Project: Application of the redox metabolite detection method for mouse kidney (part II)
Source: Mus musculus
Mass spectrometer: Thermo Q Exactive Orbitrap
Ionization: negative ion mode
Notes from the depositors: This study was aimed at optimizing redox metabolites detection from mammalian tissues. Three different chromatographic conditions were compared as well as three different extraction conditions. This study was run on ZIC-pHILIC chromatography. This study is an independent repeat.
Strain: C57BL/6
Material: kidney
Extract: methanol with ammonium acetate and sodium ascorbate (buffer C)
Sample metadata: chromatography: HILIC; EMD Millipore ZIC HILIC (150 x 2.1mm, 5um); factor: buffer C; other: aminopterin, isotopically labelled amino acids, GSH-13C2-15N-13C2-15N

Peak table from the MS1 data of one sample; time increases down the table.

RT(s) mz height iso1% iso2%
640 651.881 9.2e4 - -
640 136.950 9.1e4 - -
640 532.841 9.0e4 - -
640 307.031 8.2e4 - -
640 223.028 7.4e4 - -
640 272.947 7.2e4 - -
641 406.032 3.3e5 - -
641 359.015 9.2e4 - -
641 410.954 8.9e4 - -
642 424.042 3.8e5 - -
642 312.978 3.4e5 - -
642 313.373 1.8e5 - -
642 392.016 1.7e5 - -
642 404.061 1.5e5 - -
642 601.139 1.3e5 33 -
642 337.708 1.3e5 - -
642 475.030 1.2e5 - -
642 247.130 1.1e5 - -
642 404.028 9.5e4 - -
642 412.870 9.1e4 - -
642 476.958 8.9e4 - -
642 311.981 8.7e4 - -
642 534.805 8.7e4 - -
642 673.864 7.7e4 - -
642 330.880 7.3e4 - -
644 467.045 3.6e5 19 -
644 304.992 3.5e5 - -
644 442.554 2.9e5 55 -
644 346.948 2.6e5 - -
644 96.977 2.6e5 - -
644 283.264 1.9e5 - -
644 265.355 1.6e5 - -
644 426.914 1.5e5 - -
644 536.959 1.5e5 - -
644 381.215 1.2e5 - -
644 727.115 1.2e5 - -
644 386.097 1.1e5 - -
644 364.066 1.1e5 - -
644 314.064 1.0e5 - -
644 394.016 1.0e5 - -
644 133.087 1.0e5 - -
644 169.087 9.0e4 - -
644 425.059 8.7e4 - -
644 306.084 8.5e4 - -
644 331.162 8.2e4 - -
644 510.860 7.6e4 - -
644 630.821 7.1e4 - -
645 274.141 3.6e5 20 -
646 328.937 5.2e5 - -
646 221.060 3.2e5 - -
646 299.015 2.4e5 - -
646 885.116 2.3e5 - -
646 245.125 1.7e5 - -
646 382.551 1.7e5 - -
646 348.956 1.6e5 - -
646 424.951 1.5e5 - -
646 307.048 1.2e5 - -
646 387.011 1.2e5 - -
646 342.939 1.0e5 - -
646 390.955 9.6e4 - -
646 446.932 9.2e4 - -
648 317.183 2.2e5 - -
649 277.033 6.5e5 3 -
649 217.119 5.5e5 - -
649 503.162 5.0e5 21 2
649 470.563 3.2e5 - -
649 294.366 2.9e5 - -
649 438.983 2.1e5 9 -
649 205.160 1.5e5 - -
649 378.037 1.2e5 - -
649 241.217 1.0e5 - -
649 123.902 1.0e5 - -
649 440.915 8.4e4 - -
649 228.984 7.9e4 - -
649 314.981 7.7e4 - -
649 387.054 7.6e4 - -
651 217.056 5.9e5 - -
651 303.131 3.6e5 - -
651 201.038 3.5e5 - -
651 207.024 3.3e5 - -
651 141.019 3.0e5 - -
651 559.180 2.9e5 27 -
651 361.008 2.3e5 - -
651 134.987 2.2e5 - -
651 135.041 2.0e5 - -
651 359.120 1.7e5 - -
651 277.050 1.5e5 - -
651 298.060 1.5e5 - -
651 263.038 1.3e5 - -
651 264.474 1.2e5 - -
651 544.910 1.2e5 - -
651 266.034 1.1e5 - -
651 396.068 1.1e5 - -
651 320.075 9.9e4 - -
651 534.969 9.8e4 - -
651 378.099 9.6e4 - -
651 342.948 9.0e4 - -
651 279.085 7.3e4 - -
651 297.945 7.2e4 - -
652 456.993 5.8e5 - -
